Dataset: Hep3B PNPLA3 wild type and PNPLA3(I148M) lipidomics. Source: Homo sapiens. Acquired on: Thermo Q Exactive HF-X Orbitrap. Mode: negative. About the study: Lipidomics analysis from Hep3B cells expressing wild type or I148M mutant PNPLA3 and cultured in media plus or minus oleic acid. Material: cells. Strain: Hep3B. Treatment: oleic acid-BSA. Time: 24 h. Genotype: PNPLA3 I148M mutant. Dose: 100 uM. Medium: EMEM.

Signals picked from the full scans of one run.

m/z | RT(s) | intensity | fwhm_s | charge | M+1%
210.884 | 40 | 5.3e4 | 33 | - | -
205.839 | 50 | 1.8e5 | 3 | - | -
207.836 | 50 | 1.7e5 | 3 | - | -
215.868 | 50 | 7.1e4 | 3 | - | -
217.865 | 50 | 4.3e4 | 3 | - | -
213.963 | 51 | 1.1e5 | 6 | - | -
384.935 | 52 | 3.2e5 | 5 | 1 | 8
452.922 | 52 | 2.0e5 | 7 | - | -
306.919 | 52 | 1.1e5 | 4 | - | -
231.992 | 52 | 9.2e4 | 5 | - | -
238.931 | 52 | 8.8e4 | 4 | - | -
578.868 | 52 | 7.5e4 | 6 | - | -
264.934 | 52 | 5.9e4 | 4 | - | -
510.881 | 52 | 5.7e4 | 5 | - | -
374.906 | 52 | 5.4e4 | 5 | - | -
442.894 | 52 | 5.3e4 | 5 | - | -
332.922 | 52 | 5.0e4 | 3 | - | -
646.856 | 52 | 4.5e4 | 6 | - | -
217.976 | 52 | 4.5e4 | 6 | - | -
308.916 | 52 | 4.0e4 | 4 | - | -
714.843 | 52 | 3.8e4 | 6 | - | -
520.910 | 53 | 1.6e5 | 6 | 1 | 10
242.943 | 53 | 1.5e5 | 15 | - | -
226.966 | 53 | 1.3e5 | 7 | 1 | 12
588.897 | 53 | 1.2e5 | 7 | 1 | 11
202.928 | 53 | 1.1e5 | 4 | - | -
369.044 | 53 | 1.0e5 | 8 | 1 | 30
656.885 | 53 | 8.7e4 | 7 | - | -
724.873 | 53 | 5.9e4 | 7 | - | -
294.953 | 53 | 4.9e4 | 7 | - | -
312.095 | 53 | 4.5e4 | 10 | - | -
298.943 | 53 | 4.3e4 | 7 | - | -
792.860 | 53 | 3.9e4 | 10 | - | -
249.022 | 53 | 3.7e4 | 9 | - | -
248.902 | 54 | 1.2e5 | 8 | 1 | 9
259.097 | 55 | 3.7e4 | 8 | - | -
222.878 | 56 | 8.9e4 | 11 | - | -
216.879 | 56 | 4.8e4 | 12 | - | -
239.092 | 56 | 4.5e4 | 7 | - | -
221.878 | 56 | 4.1e4 | 11 | - | -
219.048 | 56 | 4.1e4 | 9 | - | -
218.877 | 56 | 4.1e4 | 8 | - | -
238.072 | 56 | 4.0e4 | 7 | - | -
227.071 | 57 | 3.4e5 | 7 | 1 | 14
333.113 | 57 | 1.0e5 | 11 | 1 | 24
543.073 | 57 | 8.9e4 | 6 | 1 | 35
351.124 | 57 | 7.9e4 | 6 | 1 | 22
219.878 | 57 | 6.8e4 | 8 | - | -
220.877 | 57 | 6.1e4 | 12 | - | -
335.129 | 57 | 5.6e4 | 7 | 1 | 25
305.082 | 57 | 4.9e4 | 4 | - | -
411.160 | 58 | 2.6e5 | 11 | 1 | 31
447.134 | 58 | 2.0e5 | 7 | 1 | 26
435.172 | 58 | 1.6e5 | 8 | 1 | 23
517.202 | 58 | 1.3e5 | 10 | 1 | 40
211.097 | 58 | 9.6e4 | 10 | 1 | 16
525.153 | 58 | 7.2e4 | 10 | 1 | 39
623.243 | 58 | 6.8e4 | 8 | 1 | 42
242.176 | 59 | 1.7e5 | 8 | 1 | 14
419.111 | 59 | 1.0e5 | 11 | - | -
439.155 | 59 | 3.8e4 | 15 | - | -
285.077 | 60 | 7.3e4 | 7 | 1 | 18
229.087 | 60 | 4.4e4 | 11 | - | -
473.181 | 60 | 4.2e4 | 8 | 1 | 37
679.135 | 60 | 3.9e4 | 14 | - | -
922.481 | 61 | 4.8e4 | 10 | 1 | 55
295.155 | 62 | 1.1e5 | 9 | 1 | 16
491.192 | 63 | 4.1e4 | 10 | - | -
213.055 | 64 | 6.4e4 | 8 | - | -
313.069 | 64 | 5.4e4 | 8 | - | -
433.140 | 65 | 1.2e5 | 7 | 1 | 29
258.077 | 65 | 7.7e4 | 9 | - | -
263.877 | 65 | 5.3e4 | 6 | - | -
423.163 | 66 | 1.0e5 | 9 | 1 | 24
224.803 | 67 | 4.8e4 | 14 | - | -
401.179 | 67 | 4.2e4 | 6 | - | -
210.884 | 68 | 1.5e5 | 13 | - | -
212.881 | 68 | 1.2e5 | 9 | - | -
236.105 | 68 | 8.2e4 | 9 | - | -
333.135 | 68 | 5.4e4 | 5 | - | -
407.168 | 68 | 3.7e4 | 7 | - | -
226.978 | 69 | 3.2e5 | 21 | 1 | 5
249.963 | 69 | 5.4e4 | 9 | - | -
235.170 | 69 | 3.9e4 | 10 | - | -
297.153 | 70 | 2.3e5 | 7 | 1 | 19
239.129 | 70 | 1.3e5 | 8 | 1 | 17
271.016 | 70 | 8.4e4 | 16 | - | -
232.986 | 70 | 7.5e4 | 17 | - | -
236.141 | 70 | 5.8e4 | 8 | - | -
221.154 | 70 | 5.3e4 | 9 | - | -
239.067 | 70 | 3.9e4 | 7 | - | -
356.075 | 72 | 2.2e5 | 8 | 1 | 17
376.067 | 72 | 6.5e4 | 14 | 1 | 25
387.286 | 74 | 1.6e5 | 8 | 1 | 23
579.178 | 74 | 5.2e4 | 11 | - | -
262.075 | 74 | 5.0e4 | 22 | - | -
308.075 | 76 | 8.5e4 | 9 | 1 | 18
278.140 | 78 | 4.9e4 | 12 | - | -
293.139 | 79 | 1.3e5 | 11 | 1 | 20
333.135 | 79 | 4.6e4 | 4 | - | -
208.097 | 79 | 4.1e4 | 8 | - | -
353.200 | 80 | 2.4e5 | 8 | 1 | 18
388.155 | 80 | 1.5e5 | 13 | - | -
433.140 | 80 | 8.8e4 | 6 | 1 | 33
502.148 | 80 | 7.1e4 | 13 | - | -
397.226 | 84 | 1.1e5 | 9 | 1 | 19
280.155 | 86 | 1.1e5 | 11 | 1 | 20
441.252 | 86 | 5.0e4 | 11 | 1 | 25
389.159 | 86 | 4.0e4 | 13 | - | -
315.254 | 87 | 4.8e4 | 20 | 1 | 20
325.184 | 90 | 2.9e5 | 15 | 1 | 24
233.154 | 91 | 5.2e4 | 9 | - | -
619.289 | 94 | 6.0e4 | 5 | 1 | 37
555.272 | 97 | 1.3e5 | 7 | 1 | 32
353.200 | 98 | 3.3e5 | 6 | 1 | 18
415.318 | 98 | 4.3e4 | 9 | 1 | 29
221.154 | 99 | 6.4e4 | 11 | 1 | 19
346.145 | 100 | 1.7e5 | 12 | 1 | 23
433.181 | 103 | 2.6e5 | 14 | 1 | 35
397.226 | 103 | 1.8e5 | 7 | 1 | 18
512.299 | 104 | 9.2e4 | 8 | 1 | 28
339.200 | 105 | 1.5e5 | 23 | 1 | 22
391.285 | 105 | 1.2e5 | 7 | 1 | 25
441.252 | 105 | 1.0e5 | 6 | 1 | 19
437.290 | 105 | 4.5e4 | 7 | 1 | 26
612.331 | 106 | 5.1e4 | 9 | 1 | 40
485.279 | 106 | 4.9e4 | 6 | 1 | 19
524.278 | 109 | 2.6e5 | 7 | 1 | 27
405.186 | 109 | 9.8e4 | 13 | 1 | 29
250.145 | 112 | 1.4e5 | 10 | 1 | 15
588.331 | 113 | 9.1e4 | 14 | 1 | 37
538.315 | 114 | 2.7e5 | 10 | 1 | 29
450.262 | 114 | 4.4e4 | 15 | - | -
552.273 | 117 | 1.0e5 | 6 | 1 | 26
526.293 | 120 | 3.8e4 | 6 | 1 | 33
597.304 | 122 | 6.7e4 | 6 | 1 | 26
528.273 | 123 | 6.7e4 | 7 | 1 | 29
564.330 | 123 | 5.0e4 | 19 | 1 | 33
378.153 | 124 | 7.7e4 | 17 | - | -
526.315 | 125 | 1.1e5 | 10 | 1 | 28
264.160 | 129 | 2.9e5 | 18 | 1 | 19
337.205 | 129 | 2.1e5 | 7 | 1 | 16
307.195 | 129 | 4.6e4 | 6 | 1 | 17
597.304 | 132 | 8.2e4 | 6 | 1 | 32
552.331 | 136 | 3.8e4 | 10 | 1 | 28
590.346 | 140 | 4.2e4 | 17 | 1 | 28
381.232 | 141 | 1.3e5 | 6 | 1 | 23
699.381 | 146 | 5.0e4 | 7 | 1 | 52
473.282 | 148 | 2.6e5 | 8 | 1 | 27
425.258 | 149 | 9.1e4 | 6 | - | -
255.233 | 150 | 5.0e4 | 13 | - | -
469.283 | 153 | 4.5e4 | 6 | - | -
299.201 | 153 | 4.1e4 | 8 | - | -
384.935 | 154 | 9.7e4 | 25 | - | -
608.318 | 154 | 1.5e5 | 9 | 1 | 39
329.032 | 155 | 1.1e5 | 37 | - | -
214.434 | 155 | 7.2e4 | 6 | - | -
676.305 | 155 | 4.9e4 | 7 | - | -
744.293 | 156 | 4.0e4 | 9 | - | -
210.969 | 157 | 6.7e4 | 117 | - | -
321.210 | 158 | 2.3e5 | 6 | 1 | 21
378.918 | 158 | 6.3e4 | 39 | - | -
348.954 | 158 | 5.0e4 | 24 | - | -
515.262 | 159 | 1.2e5 | 13 | 1 | 29
447.275 | 159 | 5.7e4 | 11 | - | -
264.934 | 159 | 4.2e4 | 23 | - | -
271.016 | 160 | 1.9e5 | 27 | - | -
214.438 | 160 | 1.0e5 | 13 | - | -
401.082 | 160 | 5.5e4 | 24 | - | -
295.228 | 160 | 4.7e4 | 23 | - | -
297.059 | 160 | 3.8e4 | 43 | - | -
703.348 | 161 | 4.9e4 | 10 | - | -
280.055 | 161 | 4.3e4 | 22 | - | -
407.168 | 161 | 3.9e4 | 18 | - | -
573.137 | 162 | 5.1e4 | 9 | - | -
771.336 | 162 | 4.4e4 | 8 | - | -
212.964 | 162 | 4.3e4 | 69 | - | -
641.377 | 163 | 2.3e5 | 11 | 1 | 36
275.076 | 163 | 1.1e5 | 23 | - | -
777.352 | 163 | 4.4e4 | 8 | - | -
302.831 | 163 | 4.3e4 | 17 | - | -
299.919 | 164 | 1.6e5 | 17 | 1 | 15
214.434 | 164 | 1.2e5 | 7 | - | -
709.365 | 164 | 8.2e4 | 8 | - | -
506.325 | 165 | 3.6e5 | 11 | 1 | 28
232.986 | 165 | 1.9e5 | 27 | - | -
249.963 | 165 | 1.3e5 | 24 | 1 | 25
553.325 | 165 | 1.2e5 | 7 | - | -
634.333 | 165 | 8.0e4 | 9 | - | -
441.246 | 165 | 8.0e4 | 15 | - | -
512.362 | 165 | 7.3e4 | 11 | - | -
492.266 | 165 | 5.9e4 | 13 | - | -
256.955 | 165 | 4.4e4 | 21 | - | -
573.635 | 165 | 4.3e4 | 11 | - | -
430.068 | 165 | 3.8e4 | 4 | - | -
288.293 | 166 | 5.3e4 | 12 | - | -
229.144 | 166 | 3.8e4 | 7 | - | -
546.281 | 168 | 7.6e4 | 7 | - | -
281.249 | 168 | 4.8e4 | 18 | - | -
314.112 | 169 | 7.5e4 | 177 | - | -
